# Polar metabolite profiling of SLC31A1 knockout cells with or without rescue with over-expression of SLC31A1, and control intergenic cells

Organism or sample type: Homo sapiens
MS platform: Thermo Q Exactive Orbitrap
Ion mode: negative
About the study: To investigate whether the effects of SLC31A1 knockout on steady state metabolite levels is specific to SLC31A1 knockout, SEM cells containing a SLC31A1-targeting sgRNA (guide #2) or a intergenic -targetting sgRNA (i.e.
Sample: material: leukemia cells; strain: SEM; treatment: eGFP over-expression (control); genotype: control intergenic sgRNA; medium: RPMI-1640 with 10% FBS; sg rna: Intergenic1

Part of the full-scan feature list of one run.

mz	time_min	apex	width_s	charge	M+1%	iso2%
212.094	2.18	6.2e5	6	-	-	-
146.072	2.18	6.1e5	8	-	-	-
121.041	2.18	5.6e5	6	-	-	-
200.002	2.18	5.2e5	18	-	-	-
119.025	2.18	5.1e5	8	-	-	-
124.052	2.18	5.1e5	27	-	-	-
213.089	2.18	5.0e5	6	-	-	-
123.056	2.18	5.0e5	21	-	-	-
331.051	2.18	5.0e5	8	-	-	-
226.074	2.18	4.3e5	8	-	-	-
191.094	2.18	4.3e5	6	-	-	-
259.985	2.18	4.3e5	4	-	-	-
199.063	2.18	4.2e5	6	-	-	-
203.094	2.18	4.2e5	6	-	-	-
251.105	2.18	4.2e5	2	-	-	-
223.074	2.18	4.2e5	6	-	-	-
188.058	2.18	4.1e5	6	-	-	-
224.094	2.18	3.9e5	6	-	-	-
232.925	2.18	3.9e5	6	-	-	-
240.089	2.18	3.6e5	6	-	-	-
164.047	2.18	3.6e5	8	-	-	-
282.111	2.18	3.6e5	3	-	-	-
135.056	2.18	3.5e5	8	-	-	-
95.025	2.18	3.3e5	11	-	-	-
133.041	2.18	3.3e5	8	-	-	-
243.992	2.18	3.2e5	14	-	-	-
252.101	2.18	3.2e5	6	-	-	-
467.090	2.18	3.1e5	8	-	-	-
347.104	2.18	3.0e5	2	-	-	-
92.025	2.18	2.9e5	10	-	-	-
250.085	2.18	2.9e5	3	-	-	-
397.130	2.18	2.8e5	3	-	-	-
149.061	2.18	2.8e5	16	-	-	-
254.116	2.18	2.8e5	6	-	-	-
577.992	2.18	2.7e5	4	-	-	-
268.095	2.18	2.7e5	3	-	-	-
227.105	2.18	2.6e5	7	-	-	-
145.052	2.20	2.9e6	10	-	-	-
159.068	2.20	2.2e6	8	-	-	-
131.036	2.20	2.1e6	10	-	-	-
108.020	2.20	7.4e5	8	-	-	-
200.094	2.20	6.3e5	8	-	-	-
183.067	2.20	5.6e5	8	-	-	-
154.947	2.20	3.1e5	32	-	-	-
303.020	2.20	2.7e5	5	-	-	-
275.013	2.23	5.1e5	13	-	-	-
245.039	2.23	3.4e5	33	-	-	-
153.029	2.23	2.8e5	10	-	-	-
170.004	2.23	2.7e5	13	-	-	-
387.052	2.23	2.7e5	6	-	-	-
383.058	2.25	1.2e6	4	-	-	-
399.052	2.25	8.8e5	8	-	-	-
422.069	2.25	7.1e5	3	-	-	-
440.079	2.25	6.4e5	4	-	-	-
575.996	2.25	5.7e5	3	-	-	-
426.064	2.25	5.6e5	4	-	-	-
417.063	2.25	5.6e5	8	-	-	-
255.100	2.25	5.1e5	8	-	-	-
237.090	2.25	4.7e5	6	-	-	-
239.105	2.25	4.4e5	8	-	-	-
241.085	2.25	4.2e5	4	-	-	-
397.073	2.25	4.1e5	6	-	-	-
243.100	2.25	3.7e5	4	-	-	-
242.105	2.25	3.6e5	8	-	-	-
278.116	2.25	3.6e5	3	-	-	-
267.101	2.25	3.5e5	3	-	-	-
454.095	2.25	3.5e5	5	-	-	-
401.068	2.25	3.3e5	8	-	-	-
294.112	2.25	3.2e5	3	-	-	-
253.085	2.25	3.2e5	6	-	-	-
345.042	2.25	3.1e5	5	-	-	-
269.116	2.25	3.0e5	7	-	-	-
403.047	2.25	3.0e5	6	-	-	-
431.079	2.25	2.9e5	5	-	-	-
264.101	2.25	2.9e5	5	-	-	-
429.063	2.25	2.9e5	6	-	-	-
364.037	2.25	2.6e5	6	-	-	-
456.074	2.25	2.6e5	5	-	-	-
156.012	2.26	4.0e5	26	-	-	-
148.988	2.26	3.0e5	10	-	-	-
149.000	2.26	2.7e5	8	-	-	-
123.010	2.29	4.0e5	10	-	-	-
153.016	2.29	3.1e5	13	-	-	-
105.936	2.29	2.9e5	31	-	-	-
548.996	2.30	1.0e6	10	1	21	-
377.012	2.30	1.0e6	8	1	10	-
182.046	2.31	8.1e5	22	-	-	-
110.036	2.31	2.7e5	31	-	-	-
129.056	2.34	3.5e6	19	1	9	-
125.988	2.34	2.7e6	8	1	7	-
93.035	2.37	6.9e5	11	-	-	-
148.987	2.37	5.3e5	19	-	-	-
178.981	2.37	3.2e5	8	-	-	-
197.012	2.39	2.2e6	16	1	10	-
178.984	2.39	8.3e5	21	-	-	-
179.000	2.39	7.8e5	11	-	-	-
141.983	2.39	4.1e5	16	-	-	-
396.948	2.39	3.5e5	13	1	24	-
152.035	2.39	2.8e5	34	-	-	-
127.985	2.42	9.5e5	16	-	-	-
125.900	2.42	3.7e5	14	-	-	-
118.904	2.45	2.0e6	6	-	-	-
123.010	2.45	6.3e5	6	-	-	-
793.543	2.45	3.1e5	31	-	-	-
213.964	2.47	4.7e5	11	-	-	-
192.998	2.47	3.9e5	13	-	-	-
850.608	2.47	2.8e5	35	-	-	-
139.976	2.47	2.8e5	18	-	-	-
203.002	2.47	2.7e5	8	-	-	-
115.051	2.50	1.2e6	16	-	-	-
179.000	2.50	8.8e5	11	-	-	-
199.008	2.50	8.1e5	18	-	-	-
112.999	2.50	5.8e5	53	-	-	-
443.100	2.50	4.1e5	21	-	-	-
236.105	2.50	2.7e5	6	-	-	-
136.052	2.50	2.6e5	8	-	-	-
172.991	2.53	1.6e6	11	-	-	-
151.040	2.53	8.2e5	11	-	-	-
118.030	2.53	4.2e5	21	-	-	-
222.897	2.53	2.7e5	8	-	-	-
515.132	2.55	2.9e5	32	-	-	-
527.132	2.55	2.8e5	19	1	10	-
116.907	2.55	3.4e6	13	-	-	-
118.904	2.55	3.1e6	10	-	-	-
160.897	2.55	1.5e6	13	-	-	-
162.894	2.55	1.3e6	13	-	-	-
178.984	2.55	1.2e6	11	-	-	-
120.901	2.55	1.0e6	13	-	-	-
130.931	2.55	3.8e5	32	-	-	-
716.524	2.55	3.1e5	31	-	-	-
179.000	2.58	1.1e6	13	-	-	-
149.000	2.58	8.8e5	45	-	-	-
74.991	2.58	5.9e5	13	-	-	-
386.883	2.58	3.4e5	8	1	7	-
384.887	2.58	2.8e5	11	-	-	-
171.012	2.61	2.0e6	18	1	10	8
178.984	2.61	1.3e6	18	-	-	-
148.988	2.61	7.7e5	6	-	-	-
121.030	2.61	4.8e5	13	-	-	-
164.891	2.61	4.5e5	13	-	-	-
137.024	2.61	4.3e5	16	-	-	-
178.928	2.61	3.5e5	11	-	-	-
258.921	2.61	3.4e5	10	-	-	-
151.001	2.61	3.1e5	14	-	-	-
303.142	2.61	2.9e5	26	-	-	-
93.001	2.61	2.8e5	10	-	-	-
96.977	2.63	7.8e5	8	-	-	-
398.970	2.63	5.2e5	18	-	-	-
92.022	2.63	3.5e5	13	-	-	-
222.991	2.66	4.0e5	8	-	-	-
195.011	2.66	3.4e5	34	-	-	-
148.999	2.69	5.3e5	27	-	-	-
194.006	2.69	4.6e5	24	-	-	-
549.970	2.69	4.4e5	19	1	39	-
198.954	2.69	3.0e5	37	-	-	-
92.025	2.69	3.0e5	19	-	-	-
170.991	2.69	2.9e5	21	-	-	-
148.988	2.71	7.5e5	18	-	-	-
83.014	2.71	6.3e5	11	-	-	-
343.149	2.71	4.8e5	37	1	24	-
150.998	2.71	3.0e5	16	-	-	-
371.060	2.71	2.8e5	17	-	-	-
96.985	2.71	2.6e5	13	-	-	-
179.000	2.74	1.2e6	29	-	-	-
123.010	2.74	9.6e5	11	-	-	-
121.983	2.74	6.9e5	29	-	-	-
192.998	2.74	5.8e5	32	-	-	-
216.992	2.74	5.3e5	99	-	-	-
470.948	2.74	3.6e5	30	-	-	-
178.984	2.77	1.4e6	14	-	-	-
178.985	2.77	1.4e6	6	-	-	-
101.061	2.77	1.0e6	16	-	-	-
154.014	2.77	7.1e5	94	-	-	-
134.047	2.77	4.0e5	87	-	-	-
192.067	2.79	9.9e5	39	-	-	-
151.993	2.79	5.6e5	61	-	-	-
98.025	2.79	4.5e5	72	-	-	-
121.998	2.79	4.0e5	8	-	-	-
262.974	2.79	3.8e5	35	-	-	-
121.004	2.79	3.3e5	6	-	-	-
194.004	2.79	3.3e5	27	-	-	-
208.007	2.79	3.1e5	11	-	-	-
306.966	2.79	2.8e5	40	-	-	-
224.986	2.82	8.8e5	35	-	-	-
139.007	2.82	8.6e5	8	-	-	-
399.052	2.82	5.1e5	7	-	-	-
145.052	2.82	4.6e5	5	-	-	-
148.052	2.82	4.4e5	6	-	-	-
151.001	2.82	4.4e5	16	-	-	-
112.015	2.82	4.0e5	82	-	-	-
194.046	2.82	3.9e5	21	-	-	-
550.954	2.82	3.6e5	8	-	-	-
136.052	2.82	3.6e5	13	-	-	-
417.062	2.82	2.7e5	6	-	-	-
126.012	2.85	3.3e6	18	-	-	-
209.002	2.85	1.6e6	64	-	-	-
165.997	2.85	1.6e6	91	-	-	-
105.019	2.85	5.8e5	13	-	-	-
179.055	2.85	5.2e5	18	-	-	-
262.940	2.85	2.9e5	13	-	-	-
139.015	2.85	2.7e5	27	-	-	-
468.953	2.87	3.6e6	50	-	-	-
128.009	2.87	1.1e6	16	-	-	-
179.989	2.87	1.1e6	66	-	-	-
549.952	2.87	6.7e5	22	-	-	-
150.998	2.87	3.8e5	13	-	-	-
198.954	2.87	3.4e5	8	-	-	-
163.985	2.87	3.1e5	35	-	-	-
261.937	2.90	3.7e6	14	-	-	-
121.983	2.90	8.4e5	45	-	-	-
223.980	2.90	6.4e5	51	-	-	-
322.907	2.90	6.2e5	37	1	17	2
121.998	2.90	3.7e5	8	-	-	-
127.015	2.90	3.5e5	21	-	-	-
105.976	2.90	2.9e5	10	-	-	-
78.011	2.90	2.7e5	39	-	-	-
122.995	2.93	1.9e6	66	-	-	-
136.994	2.93	1.8e6	75	-	-	-
178.984	2.93	1.6e6	22	-	-	-
139.007	2.93	1.4e6	8	-	-	-
133.994	2.93	9.8e5	67	-	-	-
148.988	2.93	8.5e5	8	-	-	-
118.030	2.93	6.3e5	62	-	-	-
135.002	2.93	5.2e5	58	-	-	-
80.012	2.93	4.8e5	83	-	-	-
178.928	2.93	4.1e5	38	-	-	-
170.991	2.93	3.6e5	10	-	-	-
714.924	2.93	3.1e5	14	-	-	-
484.927	2.93	2.6e5	35	-	-	-
101.061	2.95	1.6e6	14	-	-	-
232.925	2.95	1.1e6	5	-	-	-
154.947	2.95	9.4e5	10	-	-	-
491.885	2.95	6.1e5	37	-	-	-
112.999	2.95	5.5e5	50	-	-	-
447.004	2.95	4.4e5	13	-	-	-
163.063	2.95	4.2e5	11	-	-	-
292.891	2.95	3.1e5	6	-	-	-
446.997	2.95	3.0e5	11	-	-	-
179.992	2.98	1.3e6	74	-	-	-
148.988	2.98	8.7e5	18	-	-	-
469.957	2.98	7.7e5	48	-	-	-
96.977	2.98	7.3e5	8	-	-	-
149.991	2.98	4.2e5	56	-	-	-
81.046	2.98	3.3e5	30	-	-	-
311.915	2.98	3.1e5	8	-	-	-
116.014	2.98	3.0e5	19	-	-	-
122.968	2.98	2.7e5	18	-	-	-
490.882	3.01	3.4e6	46	-	-	-
166.054	3.01	1.3e6	106	-	-	-
407.002	3.01	1.0e6	22	-	-	-
123.010	3.01	1.0e6	6	-	-	-
222.971	3.01	7.7e5	56	-	-	-
178.981	3.01	6.7e5	14	-	-	-
193.000	3.01	6.4e5	21	-	-	-
221.022	3.01	5.6e5	32	-	-	-
121.041	3.01	5.1e5	18	-	-	-
99.009	3.01	4.9e5	11	-	-	-
115.040	3.01	4.6e5	19	-	-	-
130.017	3.01	2.9e5	19	-	-	-
517.979	3.01	2.6e5	8	1	10	-
164.989	3.03	3.8e6	110	-	-	-
122.003	3.03	2.8e6	74	1	7	-
492.877	3.03	9.3e5	35	-	-	-
137.036	3.03	6.5e5	90	-	-	-
742.953	3.03	5.3e5	21	-	-	-
383.057	3.03	4.9e5	5	-	-	-
149.003	3.03	4.5e5	10	-	-	-
130.041	3.03	3.6e5	6	-	-	-
446.939	3.03	3.3e5	48	-	-	-
413.068	3.03	2.9e5	4	-	-	-
178.051	3.06	7.1e5	22	-	-	-
200.998	3.09	1.0e6	109	-	-	-
122.025	3.09	8.5e5	101	-	-	-
111.009	3.09	2.7e5	8	-	-	-
122.033	3.11	6.3e5	19	-	-	-
397.947	3.11	5.8e5	19	1	32	21
169.098	3.11	3.6e5	26	-	-	-
195.011	3.11	2.9e5	13	-	-	-
123.010	3.14	1.4e6	8	-	-	-
190.054	3.14	1.4e6	27	-	-	-
179.000	3.14	1.2e6	26	-	-	-
149.994	3.14	8.9e5	66	-	-	-
383.057	3.16	9.4e5	3	-	-	-
399.052	3.16	8.0e5	3	-	-	-
422.068	3.16	5.4e5	3	-	-	-
417.063	3.16	4.2e5	3	-	-	-
426.064	3.16	4.1e5	3	-	-	-
440.079	3.16	4.1e5	3	-	-	-
413.068	3.16	3.6e5	3	-	-	-
397.073	3.16	3.1e5	3	-	-	-
353.049	3.17	3.2e6	16	1	23	3
172.958	3.17	2.4e6	6	-	-	-
107.036	3.17	2.2e6	6	-	-	-
132.057	3.17	1.4e6	6	-	-	-
121.052	3.17	1.1e6	6	-	-	-
163.063	3.17	1.0e6	5	-	-	-
232.925	3.17	1.0e6	6	-	-	-
154.947	3.17	7.9e5	5	-	-	-
157.052	3.17	7.0e5	6	-	-	-
96.977	3.17	6.9e5	6	-	-	-
134.036	3.17	6.2e5	6	-	-	-
122.036	3.17	5.8e5	6	-	-	-
136.052	3.17	5.7e5	5	-	-	-
173.018	3.17	5.5e5	70	-	-	-
133.052	3.17	5.4e5	10	-	-	-
179.003	3.17	4.5e5	8	-	-	-
442.932	3.17	4.4e5	16	-	-	-
387.052	3.17	4.0e5	3	-	-	-
311.169	3.17	3.9e5	5	1	10	-
177.078	3.17	3.8e5	6	-	-	-
345.041	3.17	3.4e5	3	-	-	-
95.025	3.17	3.4e5	16	-	-	-
155.986	3.17	3.1e5	6	-	-	-
225.090	3.17	3.1e5	5	-	-	-
92.025	3.17	2.7e5	19	-	-	-
222.973	3.20	6.8e5	24	-	-	-
415.007	3.20	4.6e5	15	-	-	-
194.005	3.20	3.7e5	18	-	-	-
371.017	3.20	2.8e5	18	-	-	-
100.986	3.22	7.5e5	107	-	-	-
362.993	3.22	4.1e5	35	-	-	-
121.998	3.22	3.6e5	6	-	-	-
178.984	3.25	1.4e6	30	-	-	-
96.977	3.25	8.0e5	10	-	-	-
148.989	3.25	6.4e5	10	-	-	-
148.052	3.25	4.2e5	8	-	-	-
213.982	3.25	3.5e5	18	-	-	-
131.036	3.25	3.3e5	10	-	-	-
84.009	3.25	3.2e5	75	-	-	-
120.995	3.25	3.1e5	18	-	-	-
332.992	3.25	2.8e5	3	-	-	-
198.954	3.25	2.8e5	16	-	-	-
78.011	3.25	2.6e5	8	-	-	-
149.000	3.28	7.2e5	11	-	-	-
130.931	3.28	5.0e5	21	-	-	-
322.878	3.28	2.8e5	5	-	-	-
119.025	3.28	2.6e5	13	-	-	-
124.994	3.30	2.6e6	8	-	-	-
165.993	3.30	3.5e5	21	-	-	-
462.900	3.33	1.2e6	31	-	-	-
392.986	3.33	9.3e5	37	-	-	-
199.982	3.33	2.9e5	8	-	-	-
112.004	3.35	3.7e5	16	-	-	-
367.971	3.35	3.0e5	3	-	-	-
236.105	3.35	2.8e5	6	-	-	-
179.000	3.38	1.2e6	14	-	-	-
299.122	3.38	3.8e5	21	-	-	-
274.984	3.41	4.6e5	14	-	-	-
227.202	3.41	3.2e5	10	-	-	-
461.908	3.43	2.6e6	35	-	-	-
260.923	3.43	1.9e6	35	-	-	-
166.999	3.43	1.1e6	11	-	-	-
174.997	3.43	7.2e5	59	-	-	-
117.019	3.43	6.3e5	13	-	-	-
153.988	3.43	5.0e5	10	-	-	-
88.004	3.43	4.9e5	96	-	-	-
162.993	3.43	3.7e5	8	-	-	-
151.001	3.43	3.6e5	19	-	-	-
366.979	3.43	3.4e5	10	-	-	-
99.009	3.46	1.2e6	13	-	-	-
886.854	3.46	9.6e5	21	1	35	-
204.981	3.46	9.5e5	16	-	-	-
166.014	3.46	7.9e5	110	-	-	-
480.891	3.46	6.8e5	6	-	-	-
526.862	3.46	5.9e5	9	-	-	-
89.024	3.46	5.3e5	10	-	-	-
427.036	3.46	2.9e5	13	-	-	-
76.970	3.49	2.2e6	69	-	-	-
411.964	3.49	1.6e6	16	-	-	-
414.920	3.49	1.5e6	33	1	15	-
216.933	3.49	1.4e6	33	-	-	-
172.958	3.49	1.2e6	8	-	-	-
458.943	3.49	7.0e5	14	-	-	-
157.962	3.49	4.8e5	6	-	-	-
421.976	3.49	4.2e5	5	-	-	-
464.893	3.49	4.1e5	12	-	-	-
91.030	3.49	4.0e5	10	-	-	-
311.169	3.49	2.9e5	3	-	-	-
584.908	3.51	4.5e5	14	-	-	-
854.882	3.51	3.1e6	27	-	-	-
552.936	3.51	2.2e6	12	-	-	-
876.862	3.51	9.9e5	19	-	-	-
379.007	3.51	9.1e5	37	-	-	-
194.006	3.51	6.7e5	22	-	-	-
97.983	3.51	5.4e5	6	-	-	-
136.040	3.51	4.7e5	19	-	-	-
199.982	3.51	4.5e5	6	-	-	-
168.999	3.51	3.9e5	8	-	-	-
381.970	3.51	3.2e5	16	-	-	-
122.995	3.54	1.2e6	8	-	-	-
366.969	3.54	9.1e5	8	-	-	-
554.932	3.54	5.2e5	8	-	-	-
427.001	3.54	4.9e5	5	-	-	-
427.964	3.54	4.7e5	5	-	-	-
426.993	3.54	4.4e5	13	-	-	-
183.066	3.57	2.1e6	16	-	-	-
319.969	3.57	1.4e6	19	-	-	-
179.000	3.57	8.6e5	6	-	-	-
153.007	3.57	7.5e5	17	-	-	-
366.989	3.57	4.6e5	8	-	-	-
